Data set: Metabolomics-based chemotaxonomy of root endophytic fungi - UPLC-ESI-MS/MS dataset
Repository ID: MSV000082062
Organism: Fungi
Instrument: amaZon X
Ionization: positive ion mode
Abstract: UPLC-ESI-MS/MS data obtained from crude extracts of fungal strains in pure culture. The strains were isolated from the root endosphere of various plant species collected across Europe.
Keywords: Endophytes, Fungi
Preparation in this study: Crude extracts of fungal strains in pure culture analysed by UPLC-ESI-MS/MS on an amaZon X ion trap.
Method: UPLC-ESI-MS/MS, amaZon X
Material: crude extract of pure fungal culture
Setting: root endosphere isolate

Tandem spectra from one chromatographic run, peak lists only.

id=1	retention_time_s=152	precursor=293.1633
{243.0441, 12}
{257.0536, 8}
{261.0044, 11}
{273.0679, 5}
{275.0406, 100}
{276.0515, 10}

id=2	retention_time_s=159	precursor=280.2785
{148.0215, 7}
{153.0572, 11}
{165.0411, 3}
{168.0470, 3}
{180.0245, 100}
{182.0572, 11}
{205.1251, 5}
{230.0599, 5}
{243.0804, 4}
{248.0595, 4}
{252.0665, 4}
{261.1039, 4}
{262.0104, 3}
{263.0614, 4}

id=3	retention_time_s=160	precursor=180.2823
{119.9707, 100}
{136.9286, 67}
{148.0605, 17}
{149.8816, 47}
{150.1538, 29}
{152.9729, 100}
{155.8340, 42}
{158.9258, 20}
{159.8593, 30}
{160.1001, 37}
{160.9381, 65}

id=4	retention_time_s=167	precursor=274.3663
{242.0468, 100}
{243.0315, 10}
{256.0408, 13}

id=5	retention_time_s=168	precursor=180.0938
{137.8640, 5}
{148.0101, 4}
{149.0218, 20}
{150.9593, 14}
{152.9986, 25}
{154.8657, 13}
{155.9266, 5}
{156.9271, 11}
{158.8895, 23}
{159.9218, 100}
{161.0845, 9}
{166.9898, 12}

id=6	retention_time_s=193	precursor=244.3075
{110.1133, 3}
{125.1142, 3}
{129.1156, 4}
{144.9593, 3}
{186.1234, 4}
{186.9850, 4}
{197.1058, 5}
{197.9382, 5}
{198.9006, 4}
{199.1226, 3}
{201.9024, 6}
{202.8651, 3}
{206.0168, 7}
{207.1781, 4}
{215.0964, 29}
{217.1034, 4}
{219.7809, 11}
{221.8967, 3}
{223.9934, 12}
{224.1810, 7}
{225.0197, 13}
{225.1805, 13}
{226.0722, 100}
{226.9296, 8}
{228.9906, 4}
{232.9908, 14}

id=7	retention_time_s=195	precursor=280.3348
{120.0228, 4}
{148.0218, 6}
{153.0603, 14}
{179.9951, 100}
{181.0105, 6}
{182.0365, 10}
{205.0367, 7}
{230.0601, 6}
{231.0848, 4}
{243.0860, 5}
{248.0931, 6}
{249.1018, 7}
{252.1507, 5}
{261.0403, 5}
{262.0294, 6}
{263.1157, 4}
{264.9311, 6}

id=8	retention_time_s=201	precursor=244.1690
{107.1468, 15}
{116.0493, 9}
{140.9906, 18}
{161.0670, 18}
{170.9283, 9}
{186.2352, 21}
{193.9011, 21}
{197.1858, 42}
{198.0946, 13}
{201.0184, 18}
{201.9445, 24}
{211.0765, 14}
{215.0280, 100}
{216.1156, 18}
{223.9884, 47}
{225.0800, 71}
{225.9872, 14}
{226.9492, 13}
{227.9039, 12}
{230.7421, 15}
{237.8969, 13}

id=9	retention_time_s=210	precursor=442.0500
{242.8033, 10}
{266.0099, 14}
{285.0389, 10}
{299.0220, 10}
{309.0092, 10}
{310.1285, 10}
{318.9951, 11}
{320.0478, 17}
{328.9857, 15}
{334.1093, 17}
{369.0490, 14}
{379.9922, 26}
{381.3336, 9}
{381.9080, 18}
{383.0039, 41}
{386.9826, 14}
{394.9190, 22}
{399.1491, 12}
{399.9217, 18}
{401.2233, 9}
{404.1594, 13}
{410.9446, 12}
{412.0156, 11}
{413.1592, 17}
{414.0927, 30}
{415.7698, 10}
{416.3976, 10}
{418.1140, 10}
{419.7317, 11}
{422.0393, 17}
{422.3041, 10}
{422.7037, 9}
{422.9207, 21}
{424.0722, 100}
{425.0639, 24}
{437.7549, 9}

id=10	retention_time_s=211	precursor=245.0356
{115.0131, 15}
{120.1108, 100}
{126.9616, 12}
{128.0797, 81}
{130.9223, 9}
{155.0369, 10}
{162.1758, 6}
{171.0844, 6}
{173.0066, 25}
{173.9282, 6}
{182.9397, 22}
{184.1280, 27}
{186.2409, 7}
{197.0864, 8}
{199.0501, 20}
{200.0195, 32}
{201.1143, 23}
{201.9047, 15}
{208.0703, 10}
{209.1549, 28}
{211.0695, 9}
{215.0702, 91}
{216.0238, 6}
{217.0969, 44}
{220.8725, 7}
{221.8856, 10}
{225.0637, 66}
{225.9956, 34}
{227.0533, 36}
{228.0220, 7}

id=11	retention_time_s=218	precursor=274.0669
{204.9633, 6}
{230.0547, 5}
{241.0196, 6}
{242.0477, 100}
{242.9996, 9}
{245.0730, 12}
{247.9920, 3}
{255.0666, 8}
{256.0611, 15}
{257.0814, 4}

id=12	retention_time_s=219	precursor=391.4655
{148.9728, 30}
{227.0610, 14}
{245.0337, 27}
{267.0576, 9}
{268.0920, 12}
{269.1500, 9}
{278.9672, 19}
{284.0681, 5}
{301.7823, 5}
{302.0634, 20}
{302.9932, 6}
{303.1541, 6}
{317.2144, 5}
{319.2791, 8}
{328.0758, 5}
{341.9842, 7}
{345.1024, 9}
{355.2235, 8}
{357.9495, 6}
{359.0661, 7}
{360.0182, 5}
{362.0382, 5}
{363.1737, 70}
{364.2067, 20}
{367.6743, 7}
{369.1401, 7}
{371.1308, 7}
{372.0082, 9}
{373.1514, 100}
{374.1856, 26}
{377.1641, 7}
{380.6619, 6}
{388.0158, 6}
{388.2633, 8}
{388.7930, 10}
{389.8238, 10}

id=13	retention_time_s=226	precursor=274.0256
{112.0220, 3}
{162.9279, 3}
{192.9802, 4}
{204.9657, 7}
{209.1469, 4}
{216.0220, 4}
{227.2058, 3}
{230.9206, 6}
{238.9030, 4}
{242.0323, 100}
{243.0344, 5}
{245.1050, 17}
{245.9413, 7}
{255.0641, 12}
{256.0934, 20}
{261.7762, 3}

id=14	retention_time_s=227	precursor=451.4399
{153.0293, 4}
{189.0327, 9}
{207.0456, 3}
{217.0585, 6}
{300.0038, 4}
{316.0705, 43}
{317.0501, 7}
{334.1311, 8}
{335.2062, 4}
{343.2473, 5}
{344.0322, 40}
{345.1142, 5}
{402.1386, 4}
{406.2098, 5}
{415.1295, 11}
{424.0306, 3}
{424.9688, 3}
{432.1462, 10}
{433.1659, 100}
{434.1833, 18}
{435.0616, 3}

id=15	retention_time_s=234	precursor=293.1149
{243.0282, 13}
{257.0880, 6}
{261.0116, 11}
{273.0762, 9}
{275.0333, 100}
{276.0467, 11}

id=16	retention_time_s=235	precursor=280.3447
{125.0915, 4}
{148.0225, 5}
{153.0260, 8}
{173.0762, 4}
{180.0416, 100}
{182.0535, 14}
{189.0855, 4}
{205.1063, 5}
{220.0647, 5}
{221.0034, 5}
{230.0521, 5}
{231.0547, 5}
{238.0958, 3}
{243.0102, 5}
{248.0331, 7}
{249.0959, 7}
{252.1126, 6}
{261.0588, 14}
{262.0151, 4}
{263.1014, 7}

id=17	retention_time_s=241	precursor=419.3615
{165.0689, 9}
{274.0680, 23}
{275.0571, 3}
{292.0792, 31}
{391.2049, 10}
{401.1400, 100}
{402.1121, 16}

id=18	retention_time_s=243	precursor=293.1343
{100.0887, 5}
{123.0394, 16}
{128.0006, 6}
{150.9901, 6}
{165.0590, 23}
{166.9901, 4}
{171.0832, 6}
{179.1469, 4}
{182.0812, 4}
{192.9439, 26}
{194.9684, 23}
{195.9535, 6}
{203.0730, 4}
{204.9343, 6}
{213.0393, 7}
{216.9463, 3}
{220.9933, 6}
{227.0528, 4}
{230.1649, 4}
{231.1168, 5}
{234.1435, 5}
{243.0426, 14}
{245.1143, 6}
{247.0936, 6}
{248.9311, 4}
{250.0429, 5}
{255.9913, 5}
{256.9929, 8}
{258.9886, 5}
{262.8873, 5}
{264.0865, 4}
{273.0564, 94}
{274.0877, 46}
{275.0357, 100}
{276.0516, 6}
{281.9913, 8}

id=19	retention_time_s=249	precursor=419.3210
{165.0803, 6}
{274.0521, 21}
{275.1023, 4}
{292.0799, 13}
{300.1030, 3}
{391.1067, 6}
{400.1223, 4}
{401.1268, 100}
{402.1178, 17}

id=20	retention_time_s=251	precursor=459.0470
{168.0512, 15}
{210.0338, 18}
{240.0005, 27}
{270.0946, 12}
{296.0958, 20}
{314.0704, 100}
{315.0135, 12}
{332.0691, 12}
{338.1682, 18}
{371.0887, 9}
{398.0510, 12}
{400.0898, 6}
{405.9932, 7}
{411.1025, 8}
{412.1474, 9}
{415.9965, 8}
{416.9952, 7}
{418.5045, 7}
{423.1438, 7}
{429.0557, 7}
{430.6543, 9}
{432.0873, 8}
{432.4565, 6}
{433.3436, 7}
{436.1474, 7}
{436.9237, 8}
{437.4365, 7}
{438.0791, 6}
{439.0988, 20}
{440.0251, 22}
{440.2271, 8}
{441.2202, 18}
{441.9605, 12}
{442.1129, 8}
{443.1040, 10}
{447.9170, 10}

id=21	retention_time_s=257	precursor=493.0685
{189.0908, 4}
{231.0608, 24}
{249.0914, 10}
{259.0503, 20}
{260.1698, 4}
{273.9193, 6}
{316.0526, 17}
{330.1251, 5}
{344.1066, 11}
{348.0962, 4}
{357.7440, 4}
{358.1252, 77}
{359.1569, 10}
{376.1322, 18}
{386.0304, 5}
{404.0937, 23}
{405.1697, 7}
{416.0264, 4}
{417.1338, 4}
{431.1645, 6}
{433.1415, 4}
{435.9824, 6}
{437.0537, 4}
{446.1490, 4}
{447.1257, 4}
{449.0370, 5}
{455.1950, 5}
{457.0558, 11}
{458.0637, 4}
{473.1140, 18}
{474.1497, 10}
{475.1601, 100}
{476.1402, 28}
{477.2014, 5}
{483.2047, 5}
{484.1317, 5}

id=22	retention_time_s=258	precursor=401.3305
{128.0565, 14}
{146.1183, 7}
{167.9104, 7}
{184.0057, 8}
{192.8969, 10}
{254.9681, 8}
{256.0691, 74}
{257.0740, 7}
{274.1052, 100}
{275.2073, 10}
{286.9995, 10}
{289.9961, 7}
{301.9689, 11}
{306.0797, 10}
{317.0222, 7}
{340.9327, 14}
{341.8922, 35}
{342.2641, 7}
{343.1625, 8}
{343.7879, 10}
{362.0565, 10}
{364.9676, 9}
{369.1090, 12}
{370.9849, 7}
{373.1728, 93}
{374.1126, 16}
{376.9649, 7}
{380.1300, 14}
{381.7128, 10}
{382.0797, 35}
{383.1524, 43}
{383.6876, 9}
{383.9903, 20}
{385.2210, 20}
{392.1528, 17}
{399.3112, 19}

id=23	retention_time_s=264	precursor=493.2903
{153.0049, 4}
{230.9950, 9}
{259.0275, 18}
{330.0967, 5}
{344.0887, 9}
{358.1033, 35}
{359.0971, 8}
{376.1345, 7}
{403.3207, 3}
{404.0508, 31}
{405.1201, 6}
{475.1578, 100}
{476.1846, 19}
{477.1894, 4}

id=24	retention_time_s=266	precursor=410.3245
{283.1356, 4}
{374.0002, 73}
{374.9796, 18}
{376.0663, 5}
{391.1295, 4}
{391.9825, 100}
{392.9898, 28}
{393.9719, 3}

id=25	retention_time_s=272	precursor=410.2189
{283.1287, 5}
{358.1699, 4}
{373.9839, 15}
{375.0147, 7}
{390.9657, 5}
{391.9897, 100}
{393.0109, 24}

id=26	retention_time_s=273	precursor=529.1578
{321.9594, 3}
{351.9519, 3}
{353.9606, 4}
{372.0173, 6}
{373.8949, 6}
{385.0036, 3}
{388.8868, 3}
{400.9755, 100}
{401.9450, 28}
{402.9640, 5}
{438.1438, 3}
{444.0530, 3}
{469.0760, 4}
{480.1212, 4}
{484.0837, 5}
{490.0351, 12}
{491.0883, 5}
{491.9745, 4}
{493.0804, 4}
{498.0977, 7}
{500.1156, 4}
{507.9526, 7}
{509.1983, 7}
{510.1400, 16}
{511.1186, 13}
{512.2568, 8}
{527.2814, 5}

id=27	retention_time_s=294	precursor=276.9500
{171.0379, 4}
{185.0361, 7}
{186.0785, 21}
{187.0208, 3}
{189.0255, 5}
{191.0333, 43}
{199.0639, 4}
{203.0037, 10}
{212.0062, 3}
{217.0214, 23}
{227.0031, 11}
{228.0636, 5}
{229.1006, 8}
{231.0025, 7}
{240.1046, 6}
{243.0371, 9}
{245.0208, 45}
{245.8347, 4}
{246.0106, 3}
{247.0668, 3}
{249.0395, 100}
{250.0669, 4}
{257.0411, 7}
{258.0787, 18}
{259.0436, 75}

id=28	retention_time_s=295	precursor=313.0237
{144.9438, 12}
{147.0420, 19}
{148.0127, 16}
{163.0184, 41}
{164.0082, 12}
{164.9858, 45}
{172.0427, 17}
{174.9279, 12}
{177.0133, 100}
{178.1301, 33}
{185.1419, 12}
{215.0489, 20}
{248.1156, 12}
{250.0841, 14}
{251.0336, 12}
{253.0272, 21}
{255.2116, 11}
{257.1562, 22}
{260.9835, 12}
{267.0872, 20}
{269.1595, 14}
{270.8347, 13}
{277.1199, 12}
{279.0436, 28}
{281.1672, 82}
{283.0181, 16}
{284.9620, 12}
{288.8374, 14}
{291.0557, 12}
{293.1330, 42}
{294.1163, 35}
{295.0930, 33}
{295.9998, 26}
{298.0449, 12}
{302.1397, 13}
{303.0218, 16}

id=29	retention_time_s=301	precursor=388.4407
{242.0518, 48}
{243.0412, 9}
{256.0518, 13}
{274.0688, 100}
{275.0552, 21}
{356.0973, 43}
{357.1037, 9}
{370.0610, 5}
{371.1540, 6}

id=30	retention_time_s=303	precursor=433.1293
{195.1333, 37}
{223.1038, 100}
{224.0651, 9}
{245.0865, 9}
{246.0757, 3}
{251.0657, 38}
{264.2384, 4}
{266.9999, 3}
{270.8875, 4}
{293.2339, 5}
{306.0804, 14}
{316.2668, 3}
{320.0676, 4}
{350.1151, 4}
{371.0317, 8}
{385.0723, 4}
{386.1460, 9}
{387.2241, 12}
{388.0892, 8}
{391.2535, 8}
{391.9597, 16}
{392.1920, 6}
{397.1377, 28}
{398.1229, 9}
{402.1146, 4}
{403.9738, 4}
{405.0742, 6}
{406.1192, 4}
{410.6775, 4}
{413.1943, 11}
{414.1578, 11}
{414.7128, 4}
{415.1976, 81}
{416.1483, 29}
{418.1207, 4}
{422.4945, 6}

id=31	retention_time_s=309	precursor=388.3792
{242.0588, 41}
{243.0451, 6}
{256.0029, 12}
{274.0643, 100}
{275.0865, 16}
{356.1516, 34}
{357.0862, 8}
{369.1277, 8}
{370.1721, 8}
{371.0884, 8}
{379.7103, 4}

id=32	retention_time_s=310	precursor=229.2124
{114.9908, 6}
{119.0843, 4}
{130.0796, 4}
{140.9906, 5}
{142.9907, 5}
{167.0655, 52}
{168.0327, 20}
{172.0532, 10}
{182.0221, 6}
{183.0306, 100}
{185.0840, 3}
{194.9902, 4}
{209.0455, 20}
{209.9844, 7}
{212.9279, 7}
{226.8686, 6}

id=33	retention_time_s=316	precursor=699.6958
{662.8649, 4}
{664.8442, 4}
{679.8945, 89}
{680.8879, 21}
{681.8234, 100}
{682.8083, 22}

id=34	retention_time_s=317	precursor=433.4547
{153.9397, 5}
{159.1781, 3}
{171.9540, 7}
{184.9204, 3}
{195.1330, 86}
{196.1239, 9}
{202.8228, 6}
{207.8567, 5}
{213.9664, 4}
{223.0857, 100}
{224.1039, 19}
{251.0735, 58}
{251.7792, 4}
{252.1759, 4}
{254.7942, 5}
{315.0219, 8}
{326.0029, 5}
{342.8125, 4}
{343.8408, 4}
{381.8345, 4}
{390.8304, 5}
{391.0912, 4}
{397.0809, 16}
{402.3231, 4}
{404.0450, 4}
{412.1814, 4}
{415.1569, 34}
{416.1373, 19}
{421.7509, 6}

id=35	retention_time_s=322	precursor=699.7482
{285.9199, 5}
{495.9392, 8}
{523.9689, 4}
{549.2043, 4}
{570.8674, 4}
{572.9380, 12}
{599.6379, 4}
{604.0211, 4}
{622.0005, 5}
{627.2654, 5}
{638.1013, 5}
{639.1872, 8}
{640.0796, 4}
{641.2012, 4}
{648.0219, 4}
{649.1014, 11}
{653.1418, 7}
{654.2615, 4}
{656.0389, 4}
{662.0557, 11}
{663.0522, 13}
{663.3779, 7}
{663.9449, 11}
{664.2602, 6}
{665.1210, 4}
{666.0101, 9}
{667.9662, 5}
{679.4180, 4}
{679.8611, 89}
{680.2409, 34}
{681.0079, 47}
{681.3221, 24}
{681.8220, 100}
{682.1561, 11}
{682.3314, 5}
{683.0394, 25}

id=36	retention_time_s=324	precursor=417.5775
{166.8685, 5}
{184.8983, 5}
{189.9782, 8}
{197.0311, 7}
{224.0922, 5}
{224.8106, 100}
{225.7836, 6}
{226.8420, 35}
{233.0381, 8}
{242.8251, 29}
{243.0531, 5}
{243.8712, 6}
{244.7733, 16}
{245.0544, 7}
{271.2008, 26}
{287.0451, 6}
{321.9866, 14}
{328.1429, 5}
{340.0535, 5}
{352.0339, 6}
{357.0091, 6}
{364.1526, 9}
{368.0696, 5}
{371.0806, 12}
{371.8687, 5}
{380.1028, 6}
{380.8751, 9}
{386.0961, 6}
{388.9639, 5}
{391.2605, 6}
{397.7008, 7}
{398.0403, 25}
{398.3065, 6}
{399.0719, 30}
{400.0696, 25}
{401.1352, 10}

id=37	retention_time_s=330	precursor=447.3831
{181.1403, 4}
{209.1497, 26}
{237.1269, 100}
{238.1316, 11}
{265.0796, 33}
{411.1379, 5}
{429.1576, 21}

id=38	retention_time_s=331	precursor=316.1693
{256.0541, 3}
{284.0493, 100}
{285.0458, 13}
{298.0313, 35}
{299.0668, 6}

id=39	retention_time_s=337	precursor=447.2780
{155.0703, 10}
{181.0416, 4}
{209.1450, 28}
{210.1107, 10}
{237.1415, 100}
{238.1074, 16}
{265.1118, 33}
{266.1002, 5}
{317.9276, 4}
{318.8945, 6}
{324.0903, 4}
{333.0287, 24}
{334.0547, 4}
{385.1093, 6}
{388.0385, 5}
{401.1114, 4}
{403.1395, 4}
{404.0276, 4}
{405.0572, 4}
{411.1211, 13}
{412.1627, 6}
{415.1065, 3}
{416.0708, 4}
{424.9520, 4}
{427.1715, 6}
{428.1485, 19}
{429.1349, 27}
{430.0732, 12}
{431.1233, 4}
{436.2298, 3}

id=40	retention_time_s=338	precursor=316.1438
{140.1068, 6}
{150.9097, 5}
{155.1211, 5}
{171.0217, 4}
{175.9745, 7}
{202.9104, 3}
{215.1772, 4}
{230.2722, 3}
{252.1172, 3}
{253.9629, 3}
{256.0474, 4}
{269.0309, 5}
{274.0305, 3}
{279.0367, 4}
{280.0367, 6}
{282.8984, 6}
{284.0386, 100}
{285.0938, 7}
{286.1152, 8}
{287.0516, 10}
{294.0843, 3}
{296.0247, 9}
{296.3273, 18}
{297.1375, 21}
{298.0846, 39}
{298.9616, 5}
